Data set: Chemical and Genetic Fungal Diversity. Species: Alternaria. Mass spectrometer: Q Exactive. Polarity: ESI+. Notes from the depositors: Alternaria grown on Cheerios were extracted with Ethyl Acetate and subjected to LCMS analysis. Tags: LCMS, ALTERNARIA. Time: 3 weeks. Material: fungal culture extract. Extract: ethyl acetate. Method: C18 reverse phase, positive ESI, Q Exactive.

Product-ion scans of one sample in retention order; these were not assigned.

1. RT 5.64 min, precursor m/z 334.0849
ms2:
  158.9740: 77
  176.9846: 41
  213.9798: 48
  252.0307: 64
  265.9989: 39
  270.0424: 601
  271.0452: 42
  288.0530: 601
  289.0545: 52
  292.9880: 78
  293.0583: 999
  293.9933: 127
  294.0611: 86
  311.0688: 195
  334.0835: 438

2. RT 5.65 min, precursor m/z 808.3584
ms2:
  336.0039: 109
  345.0166: 40
  374.0569: 35
  392.0666: 899
  393.0689: 116
  406.0945: 145
  439.1807: 51
  448.1290: 999
  449.1319: 169
  457.1906: 43
  512.1729: 42
  513.1801: 34
  593.2437: 32
  611.2531: 252
  612.2563: 75

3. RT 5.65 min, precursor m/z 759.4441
ms2:
  177.0523: 195
  229.1564: 47
  245.1513: 223
  383.2193: 227
  384.2225: 32
  392.0667: 31
  399.2140: 999
  400.2175: 148
  448.1289: 34

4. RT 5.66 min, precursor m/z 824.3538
ms2:
  60.0447: 156
  198.1133: 41
  211.1328: 39
  274.0652: 90
  276.0805: 95
  280.2638: 38
  294.0919: 104
  308.0703: 40
  316.2846: 305
  317.2874: 81
  336.0039: 116
  345.0166: 40
  352.1118: 67
  370.1228: 84
  374.0584: 39
  380.1087: 43
  390.0666: 103
  391.0692: 35
  392.0667: 930
  393.0689: 175
  398.1173: 260
  399.1228: 35
  399.2141: 87
  406.0940: 245
  407.0943: 48
  419.1761: 124
  430.1443: 522
  431.1474: 79
  446.1346: 51
  448.1293: 949
  449.1325: 252
  473.1863: 157
  577.2125: 51
  626.2431: 43
  627.2488: 999
  628.2520: 220

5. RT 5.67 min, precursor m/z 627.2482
ms2:
  134.1091: 38
  204.1510: 34
  228.0597: 64
  230.0753: 52
  272.0493: 76
  274.0652: 213
  275.0704: 33
  276.0808: 304
  277.0853: 42
  288.0815: 37
  290.0600: 53
  292.0757: 64
  294.0913: 167
  302.0602: 49
  308.0709: 41
  352.1122: 121
  370.1227: 113
  374.0685: 38
  376.0836: 74
  378.0995: 74
  380.1069: 86
  390.0634: 91
  396.1031: 36
  398.1173: 421
  399.1199: 53
  405.0871: 36
  406.0948: 416
  407.0976: 45
  415.1218: 59
  429.1982: 45
  430.1438: 977
  431.1475: 154
  455.1751: 42
  473.1861: 275
  474.1886: 47
  627.2487: 999

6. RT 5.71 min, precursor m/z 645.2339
ms2:
  336.0041: 151
  345.0165: 61
  374.0560: 42
  392.0666: 937
  393.0694: 100
  448.1291: 999
  449.1322: 116

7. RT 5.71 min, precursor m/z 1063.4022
ms2:
  336.0039: 34
  392.0664: 209
  419.1754: 999
  420.1786: 113
  448.1287: 221

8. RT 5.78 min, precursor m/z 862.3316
ms2:
  119.0856: 89
  280.2635: 321
  281.2669: 73
  298.2741: 45
  311.0447: 165
  336.0040: 118
  345.0164: 42
  392.0664: 847
  393.0690: 103
  397.0819: 34
  419.1752: 78
  448.1290: 999
  449.1322: 144
  531.1562: 42

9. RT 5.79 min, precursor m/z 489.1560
ms2:
  278.9822: 37
  334.9953: 32
  336.0036: 225
  345.0163: 93
  350.0553: 42
  374.0556: 56
  392.0660: 999
  393.0688: 114
  448.1285: 806
  449.1316: 118

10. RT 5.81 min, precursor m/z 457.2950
ms2:
  69.0700: 325
  71.0492: 333
  71.0856: 315
  81.0699: 541
  83.0855: 314
  85.0649: 186
  93.0699: 269
  95.0855: 526
  97.0648: 211
  99.0806: 333
  107.0855: 446
  109.0648: 192
  109.1013: 487
  111.0805: 301
  119.0856: 285
  121.1012: 404
  123.1168: 343
  133.1012: 190
  135.0805: 200
  135.1170: 241
  137.1326: 806
  145.1013: 158
  159.1168: 158
  163.1483: 233
  173.0962: 190
  181.1587: 243
  189.0911: 992
  203.1069: 159
  241.1224: 176
  243.1379: 162
  283.1693: 240
  351.1961: 175
  421.2748: 511
  439.2854: 999
  440.2890: 188
  457.3003: 873

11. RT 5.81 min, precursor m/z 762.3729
ms2:
  257.0468: 43
  270.0422: 38
  275.0576: 218
  280.2632: 34
  298.0734: 32
  336.0040: 140
  345.0164: 47
  350.1537: 33
  374.0555: 39
  392.0664: 999
  393.0694: 130
  401.2309: 37
  424.1413: 127
  425.1477: 52
  448.1289: 901
  449.1319: 143
  454.1521: 369
  455.1555: 56
  547.2596: 96
  565.2691: 276
  566.2708: 62

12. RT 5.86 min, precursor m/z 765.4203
ms2:
  60.0446: 44
  212.9718: 345
  226.9513: 79
  229.9987: 56
  230.9825: 358
  238.0032: 46
  253.9985: 70
  270.0423: 109
  286.0612: 540
  287.0428: 198
  288.0521: 122
  293.0580: 43
  295.0870: 43
  310.0601: 140
  311.0688: 536
  312.0765: 739
  313.0772: 52
  318.3000: 65
  323.0687: 40
  324.0770: 157
  325.0594: 144
  336.0040: 132
  341.0793: 186
  345.0164: 46
  374.0566: 40
  392.0665: 999
  393.0691: 117
  448.1290: 843
  449.1321: 112
  507.2640: 246
  508.2706: 192
  520.2953: 66
  548.2922: 49
  550.3069: 52
  568.3167: 636
  569.3200: 137

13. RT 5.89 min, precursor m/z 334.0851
ms2:
  158.9739: 83
  176.9845: 37
  252.0307: 64
  257.0807: 35
  270.0423: 580
  271.0450: 43
  288.0529: 615
  289.0544: 60
  292.9897: 43
  293.0581: 999
  293.9932: 70
  294.0611: 90
  311.0688: 220
  315.2232: 38
  334.0833: 469

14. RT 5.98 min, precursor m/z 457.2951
ms2:
  57.0702: 156
  69.0700: 335
  71.0492: 129
  71.0856: 154
  81.0700: 406
  83.0856: 257
  85.0647: 114
  93.0699: 198
  95.0856: 432
  97.0648: 217
  99.0806: 145
  105.0699: 124
  107.0856: 408
  109.0647: 118
  109.1013: 278
  111.0805: 172
  119.0857: 166
  121.1012: 345
  123.1169: 246
  133.1014: 134
  135.1169: 205
  137.1326: 999
  139.1119: 183
  145.1014: 116
  147.1170: 113
  159.1169: 118
  161.1326: 125
  163.1483: 160
  181.1588: 318
  189.0913: 178
  275.0551: 154
  351.1950: 235
  359.1724: 171
  421.2742: 409
  439.2859: 502
  457.2982: 671

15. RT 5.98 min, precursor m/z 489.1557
ms2:
  278.9824: 31
  336.0038: 212
  345.0164: 87
  350.0555: 38
  374.0558: 52
  392.0662: 999
  393.0691: 125
  448.1288: 838
  449.1319: 132

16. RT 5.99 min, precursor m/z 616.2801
ms2:
  285.0397: 42
  358.0380: 43
  376.0485: 35
  392.0663: 92
  393.0694: 43
  419.0951: 61
  419.1758: 999
  420.0932: 39
  420.1788: 102
  448.1290: 119
  449.1328: 106

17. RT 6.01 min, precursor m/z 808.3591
ms2:
  336.0039: 98
  345.0163: 33
  392.0664: 759
  393.0692: 96
  448.1289: 999
  449.1320: 155

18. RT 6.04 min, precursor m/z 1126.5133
ms2:
  212.9715: 131
  230.9823: 173
  270.0420: 80
  287.0447: 77
  288.0527: 88
  310.0606: 160
  311.0421: 126
  312.0520: 108
  313.0604: 549
  325.0604: 386
  334.1586: 533
  335.1659: 644
  336.0038: 150
  336.1697: 73
  337.2732: 51
  343.0708: 136
  345.0161: 58
  365.0550: 162
  366.0916: 53
  375.1851: 80
  376.1931: 102
  378.1848: 105
  392.0661: 999
  393.0688: 102
  408.1953: 483
  409.1998: 81
  413.0762: 57
  448.1286: 816
  449.1318: 98
  531.2642: 69
  570.2477: 81
  605.3006: 979
  606.3038: 189
  749.3416: 55
  767.3513: 236
  768.3563: 67

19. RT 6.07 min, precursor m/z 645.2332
ms2:
  336.0039: 147
  345.0165: 55
  374.0559: 36
  392.0664: 942
  393.0691: 94
  448.1289: 999
  449.1319: 119

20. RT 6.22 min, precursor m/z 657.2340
ms2:
  336.0039: 115
  345.0166: 40
  392.0665: 882
  393.0690: 88
  448.1290: 999
  449.1320: 119
  460.1291: 67
  657.2345: 52

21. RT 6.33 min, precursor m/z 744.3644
ms2:
  319.0991: 67
  332.1431: 106
  336.0041: 108
  345.0165: 38
  374.0563: 31
  392.0665: 864
  393.0693: 100
  448.1290: 999
  449.1322: 142
  529.2488: 55

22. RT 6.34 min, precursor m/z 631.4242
ms2:
  263.1317: 76
  281.1425: 155
  304.1587: 38
  317.1787: 60
  335.1893: 999
  336.1927: 111
  353.1999: 237
  376.2158: 276
  377.2190: 36

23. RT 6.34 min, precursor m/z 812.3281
ms2:
  336.0038: 90
  391.0576: 35
  392.0664: 631
  393.0697: 86
  405.0732: 75
  419.0894: 252
  420.0914: 35
  448.1290: 999
  449.1327: 170
  461.1365: 52
  615.2231: 180
  616.2261: 44

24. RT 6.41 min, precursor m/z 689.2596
ms2:
  336.0041: 143
  345.0164: 57
  348.0036: 151
  350.0192: 76
  374.0559: 38
  376.0718: 36
  392.0664: 979
  393.0694: 110
  404.0663: 237
  405.0732: 135
  406.0813: 105
  431.0898: 43
  436.0927: 173
  448.1289: 999
  449.1321: 138
  460.1293: 176
  461.1357: 106
  462.1436: 41
  492.1554: 719
  493.1583: 103
  657.2337: 41

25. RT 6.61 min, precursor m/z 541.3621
ms2:
  220.0944: 112
  344.2557: 999
  345.2590: 96

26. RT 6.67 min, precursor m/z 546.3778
ms2:
  69.0700: 46
  184.0733: 51
  220.0945: 999
  221.0979: 43
  349.1456: 113
  349.2711: 599
  350.2743: 62
  367.1561: 47
  377.3196: 47
  390.1718: 35
  546.3781: 378

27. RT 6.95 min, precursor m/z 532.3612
ms2:
  220.0945: 999
  221.0981: 46
  335.2556: 799
  336.2590: 73
  532.3617: 441

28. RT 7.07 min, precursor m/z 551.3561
ms2:
  57.0701: 9
  86.0964: 23
  111.0417: 10
  124.9997: 9
  127.0365: 9
  127.1118: 10
  171.0628: 11
  184.0734: 256
  184.1696: 170
  185.0772: 19
  185.1731: 22
  198.1126: 12
  199.0940: 11
  200.1646: 13
  287.1461: 9
  465.2455: 22
  551.3559: 999

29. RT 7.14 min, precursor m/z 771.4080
ms2:
  281.0582: 121
  300.0763: 32
  324.0767: 46
  336.0039: 137
  337.0854: 41
  345.0163: 49
  351.0997: 59
  352.1930: 45
  374.0560: 35
  377.2009: 114
  392.0663: 999
  393.0694: 117
  393.1458: 32
  433.1786: 35
  448.1289: 976
  449.1317: 137
  487.2247: 39
  574.3060: 590
  575.3090: 121

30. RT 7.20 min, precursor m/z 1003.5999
ms2:
  147.1169: 43
  175.1476: 33
  306.2787: 42
  336.0764: 39
  341.0925: 43
  364.0721: 78
  392.1379: 35
  412.1568: 309
  413.1597: 36
  421.1422: 95
  438.1444: 161
  440.1898: 83
  442.2032: 73
  447.1174: 44
  448.1280: 62
  453.1843: 49
  463.1508: 51
  465.1317: 689
  466.1349: 82
  483.2072: 68
  485.2232: 55
  512.2089: 43
  608.2623: 32
  609.2611: 925
  610.2640: 173
  637.2925: 254
  638.2950: 48
  662.2991: 68
  680.3102: 999
  681.3126: 230

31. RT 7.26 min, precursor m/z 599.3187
ms2:
  59.0500: 40
  81.0698: 37
  95.0856: 35
  184.1701: 28
  257.0785: 506
  258.0815: 33
  265.0471: 107
  283.0577: 926
  284.0610: 65
  298.1052: 30
  301.0681: 725
  302.0717: 44
  321.2398: 260
  322.2429: 28
  339.2504: 483
  340.2546: 47
  555.3279: 29
  599.3168: 999

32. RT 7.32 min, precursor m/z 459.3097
ms2:
  55.0545: 152
  57.0702: 260
  67.0544: 157
  69.0700: 996
  81.0699: 403
  83.0856: 544
  89.0599: 151
  93.0699: 272
  95.0856: 455
  97.0649: 192
  97.1013: 291
  107.0856: 373
  109.0648: 165
  109.1013: 297
  119.0854: 172
  121.0648: 188
  121.1013: 279
  123.1169: 205
  127.0754: 250
  133.1011: 205
  135.1169: 219
  145.1013: 164
  147.1166: 173
  149.1324: 174
  151.0755: 167
  159.1166: 153
  161.0962: 151
  161.1325: 198
  163.1482: 149
  189.0910: 151
  191.1070: 154
  275.0549: 207
  315.2318: 504
  423.2884: 268
  441.2976: 405
  459.3068: 999

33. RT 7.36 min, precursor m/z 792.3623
ms2:
  336.0038: 100
  345.0167: 33
  392.0663: 768
  393.0692: 95
  448.1286: 999
  449.1312: 147

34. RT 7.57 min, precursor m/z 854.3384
ms2:
  99.0805: 31
  154.0499: 482
  168.0656: 50
  210.1125: 333
  336.0041: 100
  345.0162: 34
  392.0663: 840
  393.0694: 97
  404.0657: 56
  405.0736: 118
  431.0896: 178
  432.0950: 37
  445.1055: 183
  448.1288: 999
  449.1321: 142
  460.1290: 644
  461.1348: 225
  462.1413: 31
  657.2338: 266
  658.2378: 66

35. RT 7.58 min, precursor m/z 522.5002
ms2:
  170.1540: 361
  355.2242: 262
  356.2274: 38
  481.2923: 999
  482.2957: 203
  522.4993: 356

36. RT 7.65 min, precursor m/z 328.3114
ms2:
  62.0603: 999
  63.0636: 138
  69.0700: 36
  83.0855: 34
  309.2985: 39
  310.2812: 85
  328.3114: 54

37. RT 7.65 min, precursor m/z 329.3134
ms2:
  62.0602: 999
  63.0573: 34
  63.0636: 233
  64.0644: 133
  69.0700: 40
  83.0855: 34
  90.0550: 31
  310.3020: 38
  311.2845: 83
  329.3142: 49

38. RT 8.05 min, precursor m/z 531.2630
ms2:
  55.9347: 90
  72.9371: 49
  90.9477: 44
  151.9765: 37
  165.9713: 34
  212.9719: 90
  225.1099: 136
  226.9510: 89
  230.9827: 48
  235.9879: 35
  255.0670: 35
  275.0730: 62
  277.0885: 90
  278.0970: 81
  289.0875: 32
  291.1042: 42
  295.0988: 58
  318.1150: 45
  330.1270: 33
  332.1428: 99
  334.1589: 999
  335.1638: 174
  375.1852: 459
  376.1896: 75
  531.2634: 91

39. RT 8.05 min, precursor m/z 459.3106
ms2:
  57.0702: 101
  67.0544: 35
  69.0700: 470
  71.0856: 36
  81.0700: 128
  83.0856: 173
  93.0699: 99
  95.0856: 133
  97.1012: 43
  107.0856: 111
  109.0648: 45
  109.1012: 78
  119.0857: 42
  121.1012: 89
  123.1168: 49
  125.1325: 118
  127.0755: 81
  131.0857: 43
  133.1013: 40
  135.1170: 73
  145.1012: 57
  147.1167: 76
  149.1326: 394
  163.1482: 61
  173.0960: 49
  185.1328: 33
  191.1068: 202
  199.1487: 40
  219.2107: 116
  227.1433: 33
  231.1380: 49
  245.1534: 85
  315.2317: 965
  316.2351: 126
  333.2421: 99
  459.3071: 999

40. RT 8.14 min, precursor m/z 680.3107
ms2:
  100.1121: 46
  147.1168: 85
  152.1069: 46
  175.1481: 48
  187.1482: 67
  189.1274: 62
  270.0424: 105
  288.0527: 101
  336.0764: 104
  341.0912: 66
  364.0714: 164
  391.0547: 74
  392.1388: 63
  394.1457: 44
  406.0814: 67
  412.1568: 419
  413.1612: 57
  421.1419: 141
  438.1443: 295
  440.1887: 129
  442.2038: 113
  447.1183: 134
  448.1276: 128
  462.1436: 44
  463.1504: 60
  465.1317: 999
  466.1343: 122
  483.2062: 112
  485.2226: 82
  512.2094: 75
  609.2611: 972
  610.2642: 209
  637.2927: 289
  638.2966: 68
  662.3007: 78
  680.3095: 486
